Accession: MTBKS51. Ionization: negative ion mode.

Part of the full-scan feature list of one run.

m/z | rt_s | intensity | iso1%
886.696 | 1041 | 2.1e1 | -
1131.853 | 1041 | 6.0e1 | -
529.452 | 1041 | 3.5e1 | -
599.394 | 1042 | 4.7e1 | -
993.774 | 1042 | 4.7e1 | -
1151.845 | 1042 | 4.4e1 | -
1341.997 | 1042 | 1.7e1 | -
481.341 | 1042 | 5.4e1 | -
199.857 | 1042 | 4.6e1 | -
1012.831 | 1042 | 3.8e1 | -
1099.834 | 1042 | 3.4e1 | -
1255.939 | 1042 | 3.4e1 | -
1160.846 | 1042 | 3.3e1 | -
574.450 | 1042 | 3.1e1 | -
1109.864 | 1042 | 2.9e1 | -
1010.801 | 1042 | 2.7e1 | -
871.676 | 1042 | 2.7e1 | -
929.704 | 1043 | 5.7e1 | -
1177.858 | 1043 | 3.4e1 | -
1224.855 | 1043 | 3.3e1 | -
1126.829 | 1043 | 2.9e1 | -
1168.850 | 1043 | 1.7e1 | -
528.455 | 1043 | 7.2e1 | -
1162.870 | 1043 | 5.2e1 | 100
1151.877 | 1043 | 4.5e1 | -
1226.916 | 1043 | 4.4e1 | -
1025.798 | 1043 | 3.0e1 | -
1339.984 | 1043 | 3.0e1 | -
201.864 | 1043 | 2.7e1 | -
693.523 | 1043 | 2.6e1 | -
926.678 | 1043 | 2.5e1 | -
1265.926 | 1043 | 1.7e1 | -
101.935 | 1044 | 7.0e1 | -
627.446 | 1044 | 5.1e1 | -
1065.820 | 1044 | 5.1e1 | -
1150.856 | 1044 | 5.1e1 | -
1156.839 | 1044 | 4.0e1 | -
774.598 | 1044 | 3.6e1 | -
909.750 | 1044 | 3.5e1 | -
925.241 | 1044 | 3.5e1 | -
395.263 | 1044 | 3.1e1 | -
933.716 | 1044 | 2.6e1 | -
883.674 | 1044 | 2.5e1 | -
1190.881 | 1044 | 2.5e1 | -
1197.932 | 1044 | 6.2e1 | -
700.508 | 1044 | 6.0e1 | -
1142.862 | 1044 | 5.1e1 | -
830.634 | 1044 | 4.8e1 | -
1211.889 | 1044 | 4.6e1 | -
1153.856 | 1044 | 3.9e1 | -
1219.839 | 1044 | 3.8e1 | -
885.695 | 1044 | 3.4e1 | -
486.297 | 1044 | 1.8e1 | -
1195.873 | 1045 | 6.8e1 | -
999.817 | 1045 | 6.3e1 | -
1239.902 | 1045 | 4.7e1 | 114
1209.884 | 1045 | 3.9e1 | -
713.531 | 1045 | 3.7e1 | -
920.709 | 1045 | 3.3e1 | -
1009.803 | 1045 | 3.2e1 | -
1024.782 | 1045 | 2.2e1 | -
735.518 | 1045 | 1.9e1 | -
917.707 | 1045 | 5.3e1 | -
977.743 | 1045 | 4.5e1 | -
1352.001 | 1045 | 4.0e1 | -
1079.777 | 1045 | 3.5e1 | -
1099.833 | 1045 | 3.3e1 | -
1088.810 | 1045 | 2.2e1 | -
1157.843 | 1046 | 6.6e1 | -
1197.907 | 1046 | 6.5e1 | -
806.644 | 1046 | 6.1e1 | -
817.554 | 1046 | 5.4e1 | -
1051.781 | 1046 | 4.7e1 | -
899.684 | 1046 | 3.8e1 | -
1144.876 | 1046 | 3.3e1 | -
1297.917 | 1046 | 3.2e1 | -
293.179 | 1046 | 1.6e1 | -
1064.803 | 1046 | 6.3e1 | -
903.687 | 1046 | 5.2e1 | -
931.699 | 1046 | 4.1e1 | -
1146.861 | 1046 | 3.8e1 | -
1109.840 | 1046 | 3.7e1 | -
717.558 | 1046 | 3.2e1 | -
574.443 | 1046 | 2.7e1 | -
848.631 | 1046 | 2.4e1 | -
1075.796 | 1046 | 2.3e1 | -
808.631 | 1046 | 2.0e1 | -
1309.932 | 1046 | 1.9e1 | -
585.401 | 1047 | 4.4e1 | -
1224.902 | 1047 | 3.3e1 | -
1210.884 | 1047 | 2.4e1 | -
914.718 | 1047 | 2.4e1 | -
927.696 | 1047 | 2.2e1 | -
947.707 | 1047 | 1.4e1 | -
1077.806 | 1047 | 5.6e1 | 84
1225.901 | 1047 | 4.7e1 | -
642.496 | 1047 | 4.6e1 | -
1143.870 | 1047 | 4.4e1 | -
1102.837 | 1047 | 3.9e1 | -
797.451 | 1047 | 2.8e1 | -
